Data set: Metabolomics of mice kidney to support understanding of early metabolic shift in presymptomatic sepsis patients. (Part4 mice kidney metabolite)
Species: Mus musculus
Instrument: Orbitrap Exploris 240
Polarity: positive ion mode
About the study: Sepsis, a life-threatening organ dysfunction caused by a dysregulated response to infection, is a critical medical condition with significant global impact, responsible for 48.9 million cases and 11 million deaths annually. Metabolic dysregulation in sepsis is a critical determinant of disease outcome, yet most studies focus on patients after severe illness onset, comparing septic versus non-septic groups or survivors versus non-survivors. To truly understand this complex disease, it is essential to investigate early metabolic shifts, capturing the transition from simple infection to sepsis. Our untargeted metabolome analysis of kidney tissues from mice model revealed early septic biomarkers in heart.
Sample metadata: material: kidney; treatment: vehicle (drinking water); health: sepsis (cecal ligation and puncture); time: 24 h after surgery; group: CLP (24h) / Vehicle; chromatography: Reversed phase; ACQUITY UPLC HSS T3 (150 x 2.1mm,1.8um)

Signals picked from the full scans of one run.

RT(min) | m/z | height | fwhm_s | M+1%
6.49 | 450.761 | 1.5e6 | 2 | -
6.49 | 346.137 | 1.3e6 | 3 | -
6.49 | 249.127 | 1.3e6 | 3 | -
6.49 | 86.096 | 1.2e6 | 3 | -
6.49 | 371.228 | 1.2e6 | 3 | -
6.49 | 892.993 | 1.1e6 | 3 | 91
6.49 | 588.314 | 9.1e5 | 5 | 94
6.49 | 507.763 | 7.1e5 | 3 | 72
6.49 | 474.293 | 6.3e5 | 3 | -
6.49 | 359.229 | 6.3e5 | 4 | -
6.49 | 117.070 | 5.8e5 | 3 | -
6.49 | 645.829 | 5.3e5 | 3 | -
6.49 | 650.370 | 4.9e5 | 3 | -
6.49 | 695.617 | 4.6e5 | 3 | 123
6.49 | 841.424 | 4.5e5 | 3 | -
6.49 | 695.871 | 4.4e5 | 4 | -
6.49 | 727.886 | 3.2e5 | 5 | -
6.50 | 624.652 | 9.0e5 | 3 | 86
6.50 | 778.383 | 8.0e5 | 3 | 91
6.50 | 688.845 | 7.9e5 | 3 | -
6.50 | 625.844 | 5.9e5 | 4 | -
6.50 | 765.893 | 5.0e5 | 4 | -
6.50 | 356.161 | 4.5e5 | 6 | -
6.50 | 769.153 | 4.0e5 | 3 | -
6.50 | 730.369 | 3.6e5 | 4 | -
6.51 | 420.006 | 2.4e6 | 3 | 49
6.51 | 227.175 | 2.0e6 | 3 | 12
6.51 | 420.256 | 1.8e6 | 3 | -
6.51 | 776.102 | 1.2e6 | 2 | 110
6.51 | 373.281 | 1.1e6 | 3 | -
6.51 | 308.161 | 1.0e6 | 3 | -
6.51 | 822.775 | 8.4e5 | 3 | -
6.51 | 285.124 | 7.9e5 | 3 | -
6.51 | 839.003 | 6.9e5 | 3 | -
6.51 | 569.377 | 6.0e5 | 3 | -
6.51 | 748.136 | 5.1e5 | 4 | -
6.51 | 754.046 | 4.6e5 | 3 | -
6.51 | 470.297 | 4.5e5 | 3 | -
6.51 | 781.819 | 4.3e5 | 3 | 119
6.51 | 420.757 | 3.9e5 | 3 | -
6.51 | 726.763 | 3.8e5 | 5 | -
6.52 | 683.854 | 1.3e6 | 3 | 89
6.52 | 200.128 | 1.1e6 | 3 | -
6.52 | 790.661 | 1.1e6 | 3 | 60
6.52 | 601.308 | 1.0e6 | 3 | -
6.52 | 808.670 | 9.0e5 | 3 | -
6.52 | 808.421 | 8.2e5 | 3 | 70
6.52 | 599.635 | 7.9e5 | 3 | -
6.52 | 781.485 | 7.0e5 | 3 | -
6.52 | 317.147 | 6.0e5 | 5 | -
6.52 | 790.407 | 5.8e5 | 3 | 126
6.52 | 130.086 | 5.4e5 | 7 | -
6.52 | 646.938 | 4.8e5 | 3 | -
6.52 | 800.114 | 4.8e5 | 3 | 116
6.52 | 798.946 | 4.7e5 | 3 | -
6.52 | 808.171 | 4.6e5 | 3 | -
6.52 | 218.139 | 4.2e5 | 2 | -
6.52 | 837.178 | 4.1e5 | 3 | -
6.52 | 747.882 | 4.0e5 | 3 | -
6.52 | 632.931 | 3.9e5 | 3 | -
6.52 | 584.810 | 3.5e5 | 3 | -
6.53 | 533.349 | 1.6e6 | 3 | 65
6.53 | 529.303 | 1.3e6 | 2 | -
6.53 | 603.001 | 1.3e6 | 3 | 108
6.53 | 446.260 | 1.2e6 | 3 | -
6.53 | 571.962 | 1.2e6 | 3 | 78
6.53 | 636.357 | 1.1e6 | 3 | 117
6.53 | 316.212 | 9.8e5 | 3 | -
6.53 | 166.086 | 9.7e5 | 3 | -
6.53 | 880.133 | 9.7e5 | 3 | 118
6.53 | 288.192 | 9.5e5 | 3 | -
6.53 | 526.961 | 8.8e5 | 3 | 113
6.53 | 497.620 | 8.5e5 | 3 | 64
6.53 | 409.242 | 7.8e5 | 5 | -
6.53 | 72.081 | 7.5e5 | 6 | -
6.53 | 484.276 | 7.2e5 | 3 | -
6.53 | 634.841 | 6.9e5 | 3 | -
6.53 | 783.056 | 6.9e5 | 2 | -
6.53 | 745.927 | 6.5e5 | 3 | 106
6.53 | 670.425 | 6.3e5 | 3 | -
6.53 | 818.441 | 6.2e5 | 3 | -
6.53 | 174.149 | 5.6e5 | 2 | -
6.53 | 578.953 | 4.7e5 | 3 | 109
6.53 | 586.300 | 4.7e5 | 3 | -
6.53 | 185.128 | 4.3e5 | 5 | -
6.53 | 536.274 | 4.2e5 | 3 | -
6.53 | 414.248 | 4.0e5 | 3 | -
6.53 | 837.428 | 3.8e5 | 5 | -
6.53 | 666.430 | 3.2e5 | 3 | -
6.54 | 386.719 | 2.7e6 | 3 | 38
6.54 | 660.602 | 1.7e6 | 3 | 45
6.54 | 534.296 | 1.7e6 | 3 | -
6.54 | 297.127 | 1.6e6 | 3 | -
6.54 | 660.353 | 1.4e6 | 3 | 100
6.54 | 657.431 | 1.1e6 | 3 | -
6.54 | 491.250 | 9.1e5 | 3 | -
6.54 | 366.202 | 8.9e5 | 4 | -
6.54 | 485.280 | 6.9e5 | 3 | -
6.54 | 673.358 | 6.6e5 | 3 | -
6.54 | 414.188 | 5.5e5 | 3 | -
6.54 | 388.185 | 5.4e5 | 3 | -
6.54 | 587.683 | 5.3e5 | 3 | -
6.54 | 486.256 | 5.1e5 | 3 | -
6.54 | 360.214 | 4.8e5 | 3 | -
6.54 | 625.340 | 4.3e5 | 3 | -
6.54 | 423.224 | 4.1e5 | 3 | -
6.55 | 681.673 | 1.4e6 | 3 | 125
6.55 | 682.380 | 1.3e6 | 3 | 30
6.55 | 256.166 | 1.2e6 | 3 | -
6.55 | 682.130 | 8.6e5 | 3 | 95
6.55 | 601.286 | 7.4e5 | 3 | -
6.55 | 658.698 | 6.9e5 | 3 | 127
6.55 | 701.401 | 4.7e5 | 4 | -
6.55 | 909.170 | 4.5e5 | 3 | 161
6.55 | 746.378 | 4.1e5 | 4 | -
6.55 | 702.372 | 3.1e5 | 3 | -
6.57 | 554.539 | 2.7e6 | 3 | -
6.57 | 782.931 | 2.4e6 | 3 | 87
6.57 | 580.293 | 2.4e6 | 3 | 91
6.57 | 554.288 | 2.3e6 | 3 | 74
6.57 | 347.172 | 1.4e6 | 3 | -
6.57 | 320.161 | 1.2e6 | 3 | -
6.57 | 345.213 | 1.1e6 | 3 | -
6.57 | 690.132 | 9.4e5 | 3 | -
6.57 | 364.227 | 9.0e5 | 3 | 42
6.57 | 503.325 | 8.8e5 | 3 | -
6.57 | 870.438 | 6.1e5 | 3 | -
6.58 | 253.152 | 2.0e6 | 3 | -
6.58 | 582.057 | 1.6e6 | 3 | 44
6.58 | 651.917 | 1.5e6 | 3 | 65
6.58 | 716.391 | 1.2e6 | 3 | -
6.58 | 554.987 | 1.2e6 | 3 | 99
6.58 | 716.642 | 1.2e6 | 3 | -
6.58 | 434.947 | 9.9e5 | 3 | -
6.58 | 201.123 | 6.3e5 | 5 | -
6.58 | 764.458 | 5.9e5 | 3 | 71
6.58 | 591.616 | 5.8e5 | 3 | -
6.58 | 326.148 | 5.4e5 | 3 | -
6.58 | 687.878 | 4.2e5 | 4 | -
6.58 | 364.188 | 3.8e5 | 3 | -
6.59 | 260.161 | 2.7e6 | 3 | 12
6.59 | 578.359 | 2.7e6 | 3 | 71
6.59 | 697.705 | 2.0e6 | 3 | 120
6.59 | 667.341 | 2.0e6 | 3 | 66
6.59 | 475.349 | 1.7e6 | 3 | -
6.59 | 581.806 | 1.5e6 | 3 | 87
6.59 | 509.201 | 1.5e6 | 3 | -
6.59 | 487.219 | 1.3e6 | 3 | -
6.59 | 743.387 | 1.2e6 | 3 | 111
6.59 | 875.032 | 1.1e6 | 2 | -
6.59 | 282.143 | 1.1e6 | 3 | -
6.59 | 620.339 | 9.5e5 | 3 | -
6.59 | 780.746 | 8.1e5 | 3 | -
6.59 | 318.202 | 6.7e5 | 5 | -
6.59 | 729.026 | 6.7e5 | 4 | 125
6.59 | 916.840 | 4.0e5 | 4 | -
6.60 | 511.347 | 2.1e6 | 3 | -
6.60 | 371.235 | 1.9e6 | 3 | 41
6.60 | 738.400 | 1.8e6 | 3 | -
6.60 | 553.838 | 1.7e6 | 3 | 52
6.60 | 458.309 | 1.6e6 | 3 | -
6.60 | 377.186 | 1.6e6 | 3 | -
6.60 | 780.412 | 1.2e6 | 3 | -
6.60 | 846.469 | 1.2e6 | 3 | 92
6.60 | 741.462 | 1.1e6 | 3 | -
6.60 | 295.165 | 1.1e6 | 3 | -
6.60 | 738.651 | 1.0e6 | 3 | -
6.60 | 713.384 | 8.5e5 | 3 | 147
6.60 | 651.706 | 8.3e5 | 3 | 141
6.60 | 694.720 | 7.8e5 | 3 | 107
6.60 | 636.367 | 7.5e5 | 3 | 107
6.60 | 453.229 | 7.1e5 | 3 | -
6.60 | 738.148 | 6.0e5 | 3 | -
6.60 | 654.360 | 5.2e5 | 3 | -
6.60 | 507.246 | 4.7e5 | 3 | -
6.60 | 399.261 | 4.4e5 | 7 | -
6.60 | 514.372 | 3.9e5 | 3 | -
6.60 | 708.712 | 3.6e5 | 3 | -
6.61 | 415.219 | 2.4e6 | 3 | -
6.61 | 699.418 | 2.3e6 | 3 | 78
6.61 | 368.216 | 2.2e6 | 3 | 16
6.61 | 489.275 | 2.0e6 | 3 | 54
6.61 | 590.413 | 1.9e6 | 3 | -
6.61 | 302.207 | 1.8e6 | 3 | -
6.61 | 687.385 | 1.6e6 | 3 | 140
6.61 | 511.793 | 1.2e6 | 3 | 75
6.61 | 466.614 | 1.2e6 | 3 | 79
6.61 | 644.909 | 1.2e6 | 3 | 76
6.61 | 437.201 | 1.1e6 | 3 | -
6.61 | 331.989 | 1.1e6 | 3 | 76
6.61 | 358.174 | 1.0e6 | 3 | -
6.61 | 324.189 | 8.4e5 | 5 | -
6.61 | 490.287 | 7.5e5 | 3 | -
6.61 | 430.276 | 6.3e5 | 3 | 97
6.61 | 213.160 | 6.2e5 | 8 | -
6.61 | 171.113 | 6.0e5 | 5 | -
6.61 | 709.384 | 5.8e5 | 3 | -
6.61 | 658.816 | 5.2e5 | 3 | -
6.61 | 187.108 | 4.8e5 | 3 | -
6.61 | 247.144 | 4.4e5 | 3 | -
